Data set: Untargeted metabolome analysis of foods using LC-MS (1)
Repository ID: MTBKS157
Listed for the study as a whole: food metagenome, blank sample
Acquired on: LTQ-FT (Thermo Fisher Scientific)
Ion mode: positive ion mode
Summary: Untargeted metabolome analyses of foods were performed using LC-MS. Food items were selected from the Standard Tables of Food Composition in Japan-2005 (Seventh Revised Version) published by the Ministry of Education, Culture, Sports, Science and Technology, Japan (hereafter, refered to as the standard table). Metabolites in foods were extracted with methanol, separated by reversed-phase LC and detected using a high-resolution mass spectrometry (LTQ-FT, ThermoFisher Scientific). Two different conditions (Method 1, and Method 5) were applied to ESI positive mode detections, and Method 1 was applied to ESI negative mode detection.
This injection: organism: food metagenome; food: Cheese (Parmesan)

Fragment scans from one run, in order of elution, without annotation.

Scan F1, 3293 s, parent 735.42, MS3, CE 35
717.431 11
570.393 94
542.506 13
491.335 100
473.157 9
471.276 18
453.157 7
425.374 10
326.231 30
227.006 8

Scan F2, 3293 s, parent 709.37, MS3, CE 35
691.481 41
681.433 100
664.384 25
663.751 5
640.240 12
638.369 79
636.625 11
612.394 6
610.477 36
567.341 23
562.390 38
539.311 18
517.144 6
496.233 12
475.174 5
465.285 21
463.315 5
437.168 17
435.435 5
420.228 8
392.316 9
349.422 6

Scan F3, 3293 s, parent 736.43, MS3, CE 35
718.586 7
639.346 9
571.345 100
570.279 40
553.352 7
543.389 5
542.327 7
492.373 94
491.260 43
474.379 7
472.330 9
471.397 5
455.385 6
453.316 6
426.358 14
425.294 6
327.279 15
326.212 25
227.053 13

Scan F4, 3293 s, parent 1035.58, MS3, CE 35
1017.472 91
1007.541 100
999.899 13
990.608 23
964.539 65
936.502 23
919.412 13
892.181 18
887.349 13
865.449 56
791.368 67
790.409 24
773.411 26
720.391 22
718.411 34
710.481 35
709.750 20
575.186 13
565.392 13
564.578 16
543.324 12
438.518 13

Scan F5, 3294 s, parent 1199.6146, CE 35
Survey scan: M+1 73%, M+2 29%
1181.563 9
1034.499 75
1006.464 5
935.496 15
905.580 4
806.427 33
735.405 100
709.439 26
570.377 10
491.307 17

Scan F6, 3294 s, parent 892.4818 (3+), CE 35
1999.221 14
1996.943 11
1989.447 18
1976.203 26
1975.341 14
1972.823 37
1953.204 19
1944.509 43
1937.304 26
1927.356 16
1898.934 14
1255.747 43
1206.226 25
1199.539 15
1093.176 57
971.194 72
935.554 100
837.445 54
812.441 13
806.485 32
739.013 23
735.439 23

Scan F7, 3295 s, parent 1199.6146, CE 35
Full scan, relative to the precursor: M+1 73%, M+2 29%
1181.641 10
1035.608 24
1034.503 70
935.413 18
905.499 5
807.501 7
806.432 34
790.278 4
736.451 19
735.383 100
710.394 9
709.335 32
641.398 4
570.414 14
491.263 19

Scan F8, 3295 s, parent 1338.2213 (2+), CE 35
1994.452 4
1990.373 15
1987.519 7
1986.813 4
1977.237 6
1965.177 8
1961.922 12
1941.103 93
1890.684 8
1870.077 100
1771.009 15
1624.063 6
1476.879 7
1255.760 14
1199.552 5
806.445 39
735.427 27
491.317 5

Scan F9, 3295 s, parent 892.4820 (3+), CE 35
1995.878 11
1991.517 8
1985.420 13
1971.923 11
1953.502 11
1952.641 8
1949.349 12
1935.478 8
1255.889 47
1206.337 43
1199.548 8
1093.314 62
971.217 78
935.766 100
926.710 8
877.488 8
837.660 69
828.244 7
806.464 27
804.555 9
739.164 21
735.391 25

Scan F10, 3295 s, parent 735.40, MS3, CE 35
717.498 6
570.366 98
542.295 14
491.360 100
471.406 13
453.232 6
425.358 9
326.124 27
227.069 6

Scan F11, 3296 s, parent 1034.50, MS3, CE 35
1016.465 100
1006.608 86
963.609 66
935.556 55
917.608 10
892.476 25
887.397 31
864.434 56
808.664 10
790.580 59
788.470 11
772.565 19
749.610 10
719.473 25
717.466 25
709.476 40
641.474 9
620.415 12
602.352 9
564.370 9
471.321 17
326.109 12

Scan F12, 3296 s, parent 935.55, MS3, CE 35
921.696 100
918.611 29
917.921 93
912.989 54
898.642 11
885.988 14
879.754 13
879.109 42
876.415 10
870.417 61
862.141 31
815.816 11
814.872 12
810.742 16
800.975 12
793.595 10
776.552 13
737.338 11
722.836 10
708.020 9
525.182 9
340.489 9

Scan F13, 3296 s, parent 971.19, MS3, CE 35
962.261 17
957.286 93
954.098 100
948.572 41
939.802 16
927.775 19
927.082 15
921.698 13
914.665 68
905.942 19
897.417 46
885.986 36
875.227 12
850.593 24
847.676 17
835.038 13
829.500 13
787.407 12
774.714 18
635.263 33
596.295 14
454.472 11

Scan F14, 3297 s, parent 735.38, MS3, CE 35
638.571 6
570.331 73
552.426 5
542.338 14
491.313 100
471.280 16
453.324 7
425.401 13
326.222 25

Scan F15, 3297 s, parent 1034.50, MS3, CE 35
1016.519 64
1006.521 100
989.537 16
963.713 13
935.553 25
864.674 22
808.503 25
790.443 58
788.311 20
772.602 14
719.401 26
709.471 19
675.344 12
673.456 13
641.535 15
570.313 16
564.410 14
552.148 12
496.459 10
471.136 13
453.157 11
425.129 11

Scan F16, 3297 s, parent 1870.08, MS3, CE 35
1865.054 9
1860.356 4
1856.356 5
1854.840 6
1852.983 28
1852.107 6
1842.279 100
1841.595 13
1837.324 7
1828.012 4
1809.159 16
1770.845 21
1740.970 8
1345.986 6

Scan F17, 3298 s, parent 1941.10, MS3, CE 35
1939.599 100
1934.896 11
1927.814 8
1924.117 29
1923.043 14
1915.394 6
1913.059 41
1911.643 8
1907.381 19
1904.672 60
1899.063 6
1887.365 6
1880.480 6
1878.879 6
1869.893 5
1860.433 7
1847.256 17
1838.355 5
1781.090 4
1767.635 9

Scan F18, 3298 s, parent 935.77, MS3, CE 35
927.123 10
921.811 100
919.510 10
918.427 91
917.470 28
912.996 21
886.040 67
879.249 91
872.018 17
870.127 49
853.393 25
850.845 20
847.906 11
829.588 12
820.398 15
775.320 10
766.209 9
752.184 13
740.606 10
727.527 15
564.519 10
304.141 15

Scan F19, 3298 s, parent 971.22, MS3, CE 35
957.202 92
954.030 18
953.339 31
949.213 11
935.630 14
921.490 20
914.707 100
913.196 12
905.990 23
897.380 14
889.780 9
885.997 10
878.706 14
858.407 18
850.649 12
842.153 8
774.976 11
635.684 9
607.094 11
465.216 13
454.245 9
447.046 8

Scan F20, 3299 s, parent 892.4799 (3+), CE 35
1995.632 11
1994.681 21
1994.053 10
1989.274 12
1984.222 10
1975.837 20
1965.969 15
1963.011 14
1955.183 26
1945.292 14
1933.507 18
1255.804 37
1206.203 48
1199.482 15
1093.217 52
970.994 58
935.576 100
926.759 11
837.446 71
806.472 28
738.973 28
735.527 16

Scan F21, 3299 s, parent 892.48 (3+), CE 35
1994.423 5
1981.650 62
1969.036 11
1961.344 9
1899.461 7
1255.860 40
1206.376 40
1199.510 12
1093.304 58
971.167 71
935.740 100
926.858 8
877.291 5
872.219 5
837.609 72
812.527 9
807.424 8
806.486 33
804.316 7
739.004 28
735.411 19
491.303 10

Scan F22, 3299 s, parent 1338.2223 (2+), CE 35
1994.398 7
1975.147 4
1970.688 10
1941.084 96
1870.079 100
1771.024 19
1623.867 7
1476.890 7
1255.725 18
1199.563 6
905.535 5
806.404 37
735.491 31
570.352 4
491.399 6

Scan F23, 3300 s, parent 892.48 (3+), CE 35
1999.774 89
1997.486 24
1995.451 38
1993.370 31
1991.729 38
1990.493 43
1989.062 39
1986.901 34
1985.114 41
1984.287 70
1981.193 24
1979.534 52
1967.147 72
1963.054 24
1961.977 65
1950.551 23
1929.513 100
1916.375 20
1907.700 19
1889.235 32
1802.447 22
837.468 22

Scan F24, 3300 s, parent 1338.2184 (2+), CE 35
1978.367 5
1974.765 7
1958.539 11
1942.142 88
1941.173 72
1940.511 6
1926.900 7
1913.125 6
1871.048 100
1870.072 79
1772.050 13
1771.097 13
1623.983 6
1476.867 10
1256.102 23
1206.481 5
1200.671 6
807.577 15
806.434 41
736.441 9
735.424 35
491.312 8

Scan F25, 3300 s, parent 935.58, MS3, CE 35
926.795 22
921.762 100
918.300 65
916.122 7
912.873 29
904.367 10
886.119 38
879.093 30
877.850 15
870.335 16
864.979 10
861.694 18
853.212 21
835.849 9
829.587 10
821.877 13
810.793 9
723.530 8
681.484 20
624.411 13
454.543 9
426.118 12

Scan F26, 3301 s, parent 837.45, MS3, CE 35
793.642 86
710.496 47
706.759 24
698.556 43
660.934 54
653.745 100
570.426 23
542.261 38
514.592 16
298.450 15
288.341 18

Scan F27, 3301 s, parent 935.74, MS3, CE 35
926.794 18
921.675 100
918.710 34
918.004 57
913.270 11
891.736 8
886.161 59
879.675 7
878.986 92
870.711 30
862.321 15
853.565 14
839.604 15
833.432 8
791.674 8
779.538 14
774.722 7
730.058 7
720.430 8
550.385 7
454.427 12
406.553 6

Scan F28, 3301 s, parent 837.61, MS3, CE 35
812.654 7
804.603 100
799.721 10
793.746 14
782.608 11
739.025 46
730.228 25
725.146 17
706.462 9
641.443 29
596.529 7
570.452 12
542.432 23
354.410 4
326.310 13

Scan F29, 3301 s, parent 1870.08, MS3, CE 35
1862.962 7
1852.940 16
1852.120 5
1842.076 100
1840.663 13
1824.977 9
1771.267 17

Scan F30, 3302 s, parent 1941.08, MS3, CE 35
1938.075 27
1933.527 40
1930.871 65
1925.370 10
1924.195 32
1923.580 35
1919.740 12
1916.965 10
1913.181 100
1912.357 18
1905.587 65
1896.439 10
1895.707 11
1888.763 17
1879.360 11
1869.317 16
1864.720 12
1863.455 78
1853.660 9
1842.381 64
1837.400 15
1754.047 10

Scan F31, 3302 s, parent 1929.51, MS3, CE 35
1927.552 15
1923.600 17
1920.668 14
1917.472 34
1916.814 22
1914.778 6
1911.251 24
1910.034 100
1908.545 7
1905.263 6
1900.121 8
1898.643 12
1892.769 70
1888.708 9
1886.073 39
1882.291 27
1873.274 39
1868.370 7
1855.817 8
1842.469 25
1829.969 11
1629.899 8

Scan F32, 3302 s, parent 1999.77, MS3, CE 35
1997.253 8
1996.052 8
1993.343 100
1991.377 6
1990.278 28
1984.040 17
1982.256 11
1981.385 24
1965.266 7
1962.724 17
1957.899 13
1945.738 10
1945.023 13
1935.196 10
1928.144 47
1926.991 25
1926.019 30
1923.231 7
1909.511 47
1887.239 18
1866.075 7
1858.943 10

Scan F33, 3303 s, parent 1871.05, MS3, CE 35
1855.927 6
1852.853 6
1851.946 5
1844.927 5
1843.117 11
1842.037 100
1770.911 11

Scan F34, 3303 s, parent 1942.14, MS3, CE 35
1934.214 7
1931.427 17
1925.156 7
1924.174 24
1923.296 7
1915.677 8
1914.156 55
1913.162 100
1912.533 5
1907.225 6
1906.298 5
1904.376 14
1898.760 14
1897.119 10
1896.014 9
1895.363 49
1891.125 6
1870.166 11
1854.178 8
1852.934 5
1843.151 4
1842.092 6

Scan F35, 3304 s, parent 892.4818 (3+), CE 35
1999.785 78
1992.147 12
1983.622 8
1974.018 27
1907.699 13
1896.907 12
1255.854 52
1206.159 45
1199.571 14
1093.157 77
971.733 12
971.002 71
936.266 12
935.575 100
926.917 11
877.304 8
872.106 9
837.466 95
812.604 20
806.525 32
739.056 30
735.442 23

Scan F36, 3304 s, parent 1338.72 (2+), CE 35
1983.114 5
1962.675 7
1941.109 98
1936.163 5
1912.157 7
1870.063 100
1771.070 17
1623.938 8
1476.818 7
1255.661 13
1199.500 4
905.535 7
806.535 33
735.466 34
491.354 7

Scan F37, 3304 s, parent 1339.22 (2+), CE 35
1942.116 84
1941.108 43
1924.082 6
1871.088 100
1870.053 51
1772.005 14
1771.001 9
1624.944 5
1477.997 6
1476.891 5
1256.127 15
1206.698 4
1199.674 4
807.389 14
806.413 27
736.454 10
735.414 25
491.347 5

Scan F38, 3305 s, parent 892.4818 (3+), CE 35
1996.987 7
1993.965 9
1964.412 5
1959.060 6
1255.952 45
1206.317 45
1199.574 9
1093.350 44
971.683 16
971.049 49
935.732 100
927.253 5
926.572 7
877.419 7
837.605 78
828.323 5
812.439 9
807.557 5
806.428 28
804.502 8
738.978 16
735.375 21

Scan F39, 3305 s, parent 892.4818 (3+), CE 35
1998.416 14
1991.111 4
1984.968 100
1978.425 6
1972.445 8
1971.742 4
1968.385 5
1962.162 4
1942.438 7
1928.233 4
1922.574 11
1920.389 6
1871.132 5

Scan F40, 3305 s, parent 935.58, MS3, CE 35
921.535 50
918.819 33
918.122 65
912.823 26
907.491 13
886.124 42
879.137 100
873.528 15
872.129 12
870.187 62
862.687 17
861.575 15
833.329 12
829.406 20
801.158 23
788.559 15
707.687 17
664.170 12
564.583 20
454.137 15
446.327 19
355.415 14

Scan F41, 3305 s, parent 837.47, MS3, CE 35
811.493 7
804.484 100
747.739 18
740.283 4
739.097 10
653.909 13
609.388 7
570.604 12
542.411 10

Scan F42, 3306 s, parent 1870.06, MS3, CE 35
1861.420 6
1853.159 20
1852.188 10
1842.122 100
1826.074 5
1825.101 8
1824.275 5
1807.587 5
1771.532 6
1770.862 24
1178.370 4

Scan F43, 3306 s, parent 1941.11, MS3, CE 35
1938.732 83
1933.923 59
1931.441 23
1930.467 13
1924.511 39
1923.858 74
1917.967 16
1916.680 61
1914.944 44
1913.150 98
1912.476 14
1907.675 60
1906.748 100
1905.383 19
1902.826 80
1899.352 21
1897.338 18
1896.072 50
1889.303 13
1871.947 14
1870.280 21
1778.978 16

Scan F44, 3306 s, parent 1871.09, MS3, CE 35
1853.102 5
1843.060 22
1842.096 100
1826.125 4
1771.024 17
1770.400 4

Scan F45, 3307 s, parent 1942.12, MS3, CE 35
1939.924 30
1939.124 7
1933.303 4
1932.186 81
1928.049 4
1925.173 14
1924.269 20
1914.249 33
1913.133 100
1908.305 6
1907.538 11
1897.103 14
1877.749 7
1871.306 5
1870.024 5
1841.786 6
1833.440 6

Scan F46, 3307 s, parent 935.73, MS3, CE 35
926.695 20
921.773 100
918.735 21
917.986 53
913.301 20
912.539 18
886.591 10
885.883 22
879.672 8
879.043 46
871.919 25
870.490 25
853.312 10
850.770 11
842.146 10
839.857 9
821.063 9
813.545 11
773.019 8
740.742 9
708.230 8
525.440 12

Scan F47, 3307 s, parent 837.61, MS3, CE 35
825.956 29
822.750 10
812.330 27
808.051 26
804.638 100
780.727 5
771.239 14
740.392 9
739.122 51
707.110 8
706.374 7
639.713 5
613.574 15
366.585 4

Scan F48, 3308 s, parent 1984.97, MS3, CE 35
1979.781 11
1969.382 34
1964.469 8
1962.216 27
1961.077 100
1959.007 25
1955.428 11
1953.167 10
1949.161 25
1947.215 76
1945.827 10
1941.315 24
1935.941 11
1935.279 14
1929.830 86
1925.167 48
1916.178 12
1907.496 10
1906.756 20
1880.830 11
1857.312 10
1826.387 8

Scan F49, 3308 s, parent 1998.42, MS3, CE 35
1995.625 7
1993.927 79
1990.214 23
1989.074 100
1985.341 5
1975.498 10
1971.959 26
1970.767 11
1967.837 6
1964.815 9
1949.805 25
1947.838 11
1942.715 5
1938.931 21
1932.762 5
1928.789 7
1904.333 7
1894.781 5
1867.412 5

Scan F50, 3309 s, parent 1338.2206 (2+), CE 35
1996.693 20
1987.704 8
1982.347 11
1975.358 6
1955.805 13
1942.237 95
1941.214 71
1933.006 6
1921.237 5
1871.104 100
1870.288 68
1772.146 18
1770.971 13
1624.891 6
1477.916 7
1476.925 7
1256.162 28
807.539 16
806.461 38
736.446 10
735.412 29
491.255 8

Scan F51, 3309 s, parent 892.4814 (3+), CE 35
1999.710 100
1998.210 21
1997.586 23
1983.501 16
1972.027 5
1967.906 8
1966.371 4
1956.593 8
1953.055 6
1947.429 6
1930.297 5
1925.476 5
1923.790 6
1900.240 9

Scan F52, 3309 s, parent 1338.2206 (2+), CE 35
1999.672 25
1997.830 47
1994.323 34
1992.478 20
1987.480 100
1985.720 19
1982.289 23
1975.143 27
1971.533 74
1970.848 17
1968.742 85
1963.659 29
1949.534 44
1947.288 28
1935.727 58
1934.562 20
1930.208 95
1924.151 21
1920.353 18
1886.160 33
1875.868 27
1848.060 26

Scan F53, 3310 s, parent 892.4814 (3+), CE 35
1998.908 11
1996.177 7
1985.240 7
1959.696 18
1882.493 7
1256.376 23
1255.742 19
1206.460 40
1199.577 8
1093.796 31
1093.145 27
971.361 53
935.876 100
926.772 9
837.728 71
828.353 7
812.655 10
807.562 7
806.414 30
804.615 10
739.151 19
735.448 15

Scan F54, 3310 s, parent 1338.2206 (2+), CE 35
1991.332 9
1988.964 8
1984.979 7
1980.841 7
1943.245 30
1942.206 85
1941.378 51
1940.505 6
1872.191 32
1871.152 100
1870.260 63
1829.476 6
1772.060 17
1771.138 9
1625.000 7
1477.891 9
1476.853 7
1256.330 26
807.490 23
806.463 36
736.487 18
735.419 31

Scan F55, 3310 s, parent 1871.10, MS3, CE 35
1853.478 7
1852.848 5
1843.158 50
1842.055 100
1826.160 4
1824.981 6
1772.276 7
1771.139 12
1770.535 7

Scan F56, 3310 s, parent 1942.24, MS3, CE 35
1935.486 31
1927.026 23
1925.060 15
1924.236 25
1923.270 6
1919.893 31
1914.158 73
1913.059 100
1910.673 5
1908.228 7
1907.008 27
1904.029 4
1897.953 8
1897.128 11
1896.027 7
1882.242 7
1880.053 4
1871.061 9
1870.025 14

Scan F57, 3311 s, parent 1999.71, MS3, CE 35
1997.068 10
1993.363 10
1992.373 17
1991.392 14
1990.233 11
1983.869 54
1982.879 100
1982.045 72
1981.120 11
1977.604 36
1976.535 19
1974.580 59
1973.047 12
1971.071 11
1966.507 15
1956.905 53
1955.232 16
1941.445 21
1931.052 35
1923.405 26
1920.119 10
1917.746 10

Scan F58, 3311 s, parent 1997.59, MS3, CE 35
1995.033 100
1993.894 56
1992.947 26
1991.725 97
1990.485 23
1989.114 45
1988.241 50
1983.896 26
1977.988 25
1974.317 44
1969.268 22
1965.339 37
1964.317 24
1959.134 33
1953.171 26
1950.373 20
1934.432 42
1921.048 25
1920.044 17
1910.461 29
1904.674 42
1899.466 39

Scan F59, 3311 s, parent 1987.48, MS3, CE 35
1984.984 25
1983.559 37
1981.817 24
1978.838 43
1972.783 21
1971.555 100
1969.211 37
1967.710 24
1960.679 62
1959.304 32
1957.527 28
1950.383 42
1947.039 66
1943.457 24
1937.303 29
1916.878 32
1901.155 52
1879.114 51
1871.907 22
1864.871 26
1860.165 43
1837.541 34

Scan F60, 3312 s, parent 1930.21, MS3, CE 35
1927.306 14
1925.241 17
1923.995 100
1922.153 8
1914.168 9
1911.833 8
1909.602 22
1905.154 7
1901.292 15
1898.327 43
1893.585 82
1888.837 12
1882.797 9
1874.155 12
1870.936 22
1865.325 26
1864.220 8
1849.611 8
1846.801 11
1833.201 40
1805.821 10
1701.636 7

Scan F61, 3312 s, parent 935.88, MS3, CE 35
921.574 58
918.296 67
913.122 32
890.832 9
886.384 71
879.831 30
879.047 100
870.144 14
862.223 19
856.771 16
842.520 9
839.709 13
823.292 11
801.095 18
766.266 10
749.003 10
739.054 15
720.649 10
719.558 17
702.013 8
642.421 10
624.436 8

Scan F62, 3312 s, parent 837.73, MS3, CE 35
812.918 14
812.048 47
804.738 100
794.179 8
781.250 20
777.063 12
740.902 6
739.232 32
733.807 14
722.472 5
711.222 16
709.719 8
706.243 27
641.332 13
613.441 24
570.343 31
561.914 7
546.315 8
542.542 13
471.492 25
326.205 11

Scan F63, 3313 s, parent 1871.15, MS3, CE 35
1858.124 5
1854.143 14
1853.002 8
1850.185 28
1847.315 4
1843.136 89
1842.100 100
1826.004 8
1825.005 4
1811.910 6
1772.095 8
1771.080 17
1759.671 5
1754.969 5
